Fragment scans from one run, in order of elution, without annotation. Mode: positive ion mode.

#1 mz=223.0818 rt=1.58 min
strong (>30%): 149.0239
medium (5-30%): 149.0593 58.0654 59.9978

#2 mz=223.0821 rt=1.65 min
strong (>30%): 149.0237
medium (5-30%): 120.0528 185.1145 124.8226 145.6330 75.5633 52.1948 50.6353

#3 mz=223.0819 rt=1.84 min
strong (>30%): 149.0239
medium (5-30%): 120.0527

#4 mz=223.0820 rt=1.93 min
strong (>30%): 149.0238
medium (5-30%): 177.2981 69.5962 59.7936 92.7498 103.3930 185.2839 112.6518 105.6074

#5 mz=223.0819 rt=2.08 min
strong (>30%): 149.0238
medium (5-30%): 82.1607 180.7234 124.0381 156.2528 62.1822 63.9372 56.5901

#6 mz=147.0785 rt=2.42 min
strong (>30%): 133.0155 105.0204 132.9650
medium (5-30%): 105.0037 115.0048 87.0096 141.9701 119.0192 123.9593 123.0310 84.9599 86.9930 104.0196 106.0043 132.0146 139.9726 129.0208 86.0088 87.9937
weak (<5%): 68.9824 114.9543 101.0085 102.9705 122.0304 130.9671 123.0143 114.0037 137.0300 68.9990 56.9650 92.9499 101.0253 147.0806 111.0099

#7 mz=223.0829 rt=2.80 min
strong (>30%): 204.9339 176.9388 158.9282 84.9599 186.9232
medium (5-30%): 90.9770 190.9538 164.9207 194.9255 194.9053 194.9498 212.9162 208.9630 96.9221 102.9705 56.9651 80.9481 148.8995 62.9821 164.9445 176.8957 149.0233 128.9543 166.9099 176.9167 162.9318 136.9502 180.9317 92.9812 96.9576
weak (<5%): 204.8902 184.9212 163.0281 114.8936 172.9438 208.9260

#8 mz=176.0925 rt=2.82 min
strong (>30%): 84.9600
medium (5-30%): 176.0923 102.9707 107.9671 125.9868 143.9973 120.9808
weak (<5%): 130.0169 158.0815 161.9623 116.0709 90.9770

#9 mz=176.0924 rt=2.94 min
strong (>30%): 84.9600 176.0923
medium (5-30%): 102.9707 125.9867 161.9617 130.0176 158.0815 143.9973
weak (<5%): 107.9671 120.9812 116.0708 112.0066 60.0560 140.0712 130.0873 133.9672

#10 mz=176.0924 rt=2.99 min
strong (>30%): 84.9600 176.0922
medium (5-30%): 102.9705 125.9867 161.9623 143.9974 158.0819 130.0172
weak (<5%): 133.9676 116.0711 120.9813 140.0710 107.9669 151.9779

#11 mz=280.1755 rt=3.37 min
strong (>30%): 150.0273 149.0238
medium (5-30%): 189.9579 233.9320 232.9282 207.9684 57.0703 158.9285 176.9379 203.9738 84.9600 221.9841 204.9336
weak (<5%): 262.1304 219.9102 186.9234 203.9487 220.1192 170.0817

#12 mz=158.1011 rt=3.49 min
strong (>30%): 84.9600
medium (5-30%): 102.9706 81.9632
weak (<5%): 140.0712 120.9813 112.0875 112.0764 125.9531 95.0494 56.9652 70.0654

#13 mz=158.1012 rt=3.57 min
strong (>30%): 114.0666 84.9600
medium (5-30%): 102.9706 81.9632
weak (<5%): 120.9814 140.0712 112.0762 125.9530 95.0496 125.9869 56.9652 98.0968

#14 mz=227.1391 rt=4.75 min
strong (>30%): 227.1385
medium (5-30%): 150.0553 181.0987 125.0602 121.1013 79.0542 107.0491 93.0700
weak (<5%): 107.0859 120.0558 71.0857 163.0749 70.0653 86.1016

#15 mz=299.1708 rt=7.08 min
strong (>30%): 243.1214 196.4144 257.3917 121.0657 125.0711 103.7246 185.4369 69.5700 151.6521 50.8102 61.8507 63.6479

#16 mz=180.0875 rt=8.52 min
strong (>30%): 84.9599 121.0652 162.0911 162.0557 152.1071 120.0813 134.0962 152.0712 135.0813 138.0922 89.0598 98.0122 84.0800

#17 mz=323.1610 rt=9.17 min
strong (>30%): 138.0920 289.1555 181.0872 150.0549 83.0608 152.0712 96.0685 122.0609 164.0700 209.1780 97.8872
medium (5-30%): 55.8967 105.9228 95.1101 52.9152

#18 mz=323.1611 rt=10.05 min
strong (>30%): 86.0967 91.0546 96.0686 83.0605 84.0640 313.9886 123.0920 220.0169 140.0123 65.0063

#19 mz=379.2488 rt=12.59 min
strong (>30%): 80.9482 149.0600 286.0377 96.0688 102.0913 265.9314 98.0600 157.9478 117.0755 129.0531 144.9283

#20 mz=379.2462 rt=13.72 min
strong (>30%): 83.0607 98.0605 149.0607 96.0685 82.9451 229.0462 95.0859 80.9481 62.9823 150.0639 91.0276 356.2202 348.1569
medium (5-30%): 379.2480 140.8253 118.9250 97.0673

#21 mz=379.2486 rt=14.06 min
strong (>30%): 98.0604 80.9480 83.0605 149.0601 95.0859 379.2533 58.0655 81.0702 96.0685 129.1081 105.0351 313.2195 234.9881
medium (5-30%): 158.0197

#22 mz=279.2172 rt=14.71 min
strong (>30%): 149.0238 219.0576
medium (5-30%): 201.0470 57.0703

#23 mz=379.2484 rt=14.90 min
strong (>30%): 98.0605 149.0603 83.0604 80.9482 69.0702 96.0687 133.0650 95.0860 109.1018 83.0860 58.0656
medium (5-30%): 107.0492 361.2492 129.0182 82.9457 81.0703 87.0444

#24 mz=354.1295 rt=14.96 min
strong (>30%): 297.1066 103.0760 62.0603 95.0865 145.9613 80.9485 77.9032 151.1129 149.0592

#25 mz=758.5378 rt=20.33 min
strong (>30%): 299.0626 167.0559 91.0577 359.0300 239.0951 149.0455 73.0471 225.0434
medium (5-30%): 344.9775 184.0744 281.0526 285.0103 221.0856 415.0408 80.9482 283.0305
weak (<5%): 195.1844 341.0181 105.0738 303.0223

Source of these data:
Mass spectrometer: Q Exactive
Preparation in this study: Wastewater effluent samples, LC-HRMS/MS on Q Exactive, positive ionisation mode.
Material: wastewater effluent
Method: positive mode LC-MS/MS Q Exactive
Dataset: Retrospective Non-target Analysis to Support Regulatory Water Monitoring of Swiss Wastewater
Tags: wastewater, wastewater effluent
